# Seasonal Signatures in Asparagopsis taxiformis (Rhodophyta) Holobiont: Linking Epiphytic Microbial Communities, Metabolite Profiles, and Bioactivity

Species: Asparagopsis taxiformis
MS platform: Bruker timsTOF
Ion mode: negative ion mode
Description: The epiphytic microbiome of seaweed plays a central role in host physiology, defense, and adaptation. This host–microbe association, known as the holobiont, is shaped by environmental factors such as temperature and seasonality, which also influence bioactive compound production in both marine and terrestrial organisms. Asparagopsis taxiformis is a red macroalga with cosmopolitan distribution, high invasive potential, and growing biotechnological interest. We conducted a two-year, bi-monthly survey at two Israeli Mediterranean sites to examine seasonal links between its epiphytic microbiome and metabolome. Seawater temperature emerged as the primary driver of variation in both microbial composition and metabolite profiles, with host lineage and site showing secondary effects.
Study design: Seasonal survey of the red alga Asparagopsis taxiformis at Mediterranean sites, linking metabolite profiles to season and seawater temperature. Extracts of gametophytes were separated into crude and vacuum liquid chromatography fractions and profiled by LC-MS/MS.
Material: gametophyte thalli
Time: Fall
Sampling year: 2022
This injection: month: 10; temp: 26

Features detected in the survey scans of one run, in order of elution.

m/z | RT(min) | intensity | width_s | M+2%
144.924 | 11.47 | 1.8e3 | 23 | -
721.298 | 11.47 | 1.7e3 | 7 | -
411.257 | 11.47 | 1.4e3 | 15 | -
356.848 | 11.49 | 3.3e3 | 28 | -
328.286 | 11.49 | 2.1e3 | 4 | -
734.310 | 11.49 | 1.6e3 | 4 | -
461.363 | 11.50 | 4.0e3 | 8 | -
199.898 | 11.50 | 2.5e3 | 36 | -
507.406 | 11.50 | 2.3e3 | 6 | -
239.911 | 11.52 | 1.6e3 | 18 | -
114.949 | 11.52 | 1.4e3 | 11 | -
376.856 | 11.54 | 1.5e3 | 14 | -
237.916 | 11.58 | 2.2e3 | 21 | -
378.852 | 11.58 | 1.5e3 | 14 | -
234.921 | 11.61 | 1.9e3 | 12 | -
318.886 | 11.63 | 4.1e3 | 14 | -
176.949 | 11.63 | 2.3e3 | 25 | -
338.761 | 11.63 | 2.0e3 | 16 | -
156.944 | 11.63 | 1.9e3 | 15 | -
217.854 | 11.65 | 3.9e3 | 45 | -
298.879 | 11.65 | 2.2e3 | 13 | -
417.814 | 11.65 | 1.6e3 | 14 | -
320.881 | 11.67 | 3.4e3 | 11 | -
240.908 | 11.67 | 3.2e3 | 21 | -
100.968 | 11.67 | 2.9e3 | 19 | -
280.868 | 11.67 | 2.4e3 | 15 | -
202.891 | 11.67 | 2.4e3 | 16 | -
176.884 | 11.67 | 2.1e3 | 16 | -
316.779 | 11.67 | 2.1e3 | 16 | -
214.860 | 11.67 | 2.1e3 | 40 | -
500.780 | 11.67 | 2.0e3 | 7 | -
199.851 | 11.67 | 1.9e3 | 44 | -
174.954 | 11.67 | 1.6e3 | 13 | -
123.969 | 11.67 | 1.6e3 | 5 | -
440.815 | 11.67 | 1.2e3 | 7 | -
418.811 | 11.70 | 4.2e3 | 15 | 51
436.821 | 11.70 | 3.4e3 | 17 | -
360.840 | 11.70 | 3.4e3 | 11 | -
420.972 | 11.70 | 3.1e3 | 11 | -
438.818 | 11.70 | 2.3e3 | 14 | -
218.853 | 11.70 | 2.1e3 | 11 | -
382.842 | 11.70 | 1.8e3 | 10 | -
322.877 | 11.70 | 1.3e3 | 5 | -
180.842 | 11.72 | 2.6e3 | 16 | -
186.926 | 11.72 | 2.0e3 | 10 | -
358.844 | 11.72 | 1.8e3 | 18 | -
300.875 | 11.72 | 1.7e3 | 12 | -
279.871 | 11.74 | 3.2e3 | 15 | -
178.845 | 11.74 | 2.6e3 | 13 | -
513.246 | 11.74 | 1.8e3 | 8 | -
160.935 | 11.74 | 1.5e3 | 7 | -
340.834 | 11.74 | 1.4e3 | 6 | -
465.314 | 11.74 | 1.2e3 | 14 | -
294.831 | 11.76 | 1.9e3 | 8 | -
257.847 | 11.76 | 1.7e3 | 15 | -
227.831 | 11.78 | 1.5e3 | 15 | -
138.890 | 11.80 | 1.4e3 | 8 | -
196.869 | 11.81 | 3.6e3 | 16 | -
354.854 | 11.81 | 3.5e3 | 37 | -
198.866 | 11.81 | 1.2e3 | 6 | -
100.926 | 11.83 | 1.8e3 | 20 | -
304.858 | 11.85 | 1.1e3 | 7 | -
274.880 | 11.86 | 3.9e3 | 21 | -
236.862 | 11.86 | 1.4e3 | 10 | -
180.927 | 11.88 | 2.4e3 | 22 | -
134.973 | 11.88 | 1.8e3 | 12 | -
248.896 | 11.88 | 1.5e3 | 12 | -
342.827 | 11.90 | 1.6e3 | 12 | -
302.834 | 11.92 | 1.8e3 | 12 | -
410.824 | 11.92 | 1.2e3 | 5 | -
246.898 | 11.94 | 4.3e3 | 19 | -
286.891 | 11.94 | 3.9e3 | 21 | -
392.855 | 11.96 | 2.8e3 | 21 | -
429.214 | 11.96 | 2.7e3 | 13 | -
118.952 | 11.96 | 2.4e3 | 32 | -
188.906 | 11.96 | 1.6e3 | 28 | -
288.888 | 11.96 | 1.3e3 | 9 | -
116.973 | 11.97 | 2.1e3 | 22 | -
458.827 | 11.97 | 2.0e3 | 41 | -
300.810 | 11.97 | 1.8e3 | 30 | -
498.820 | 11.97 | 1.3e3 | 18 | -
340.800 | 11.99 | 1.3e3 | 12 | -
234.873 | 12.01 | 2.5e3 | 17 | -
448.791 | 12.01 | 1.4e3 | 10 | -
237.872 | 12.03 | 2.1e3 | 19 | -
394.853 | 12.03 | 1.6e3 | 20 | -
240.871 | 12.05 | 3.8e3 | 18 | -
238.870 | 12.05 | 2.7e3 | 15 | -
162.894 | 12.05 | 2.2e3 | 24 | -
242.874 | 12.05 | 1.9e3 | 15 | -
406.775 | 12.05 | 1.2e3 | 8 | -
192.912 | 12.09 | 2.8e3 | 58 | -
160.893 | 12.09 | 1.8e3 | 13 | -
239.872 | 12.09 | 1.7e3 | 14 | -
132.923 | 12.09 | 1.6e3 | 16 | -
668.734 | 12.09 | 1.5e3 | 21 | -
236.871 | 12.09 | 1.4e3 | 9 | -
339.003 | 12.09 | 1.3e3 | 9 | -
238.836 | 12.09 | 1.3e3 | 7 | -
159.894 | 12.11 | 1.6e3 | 19 | -
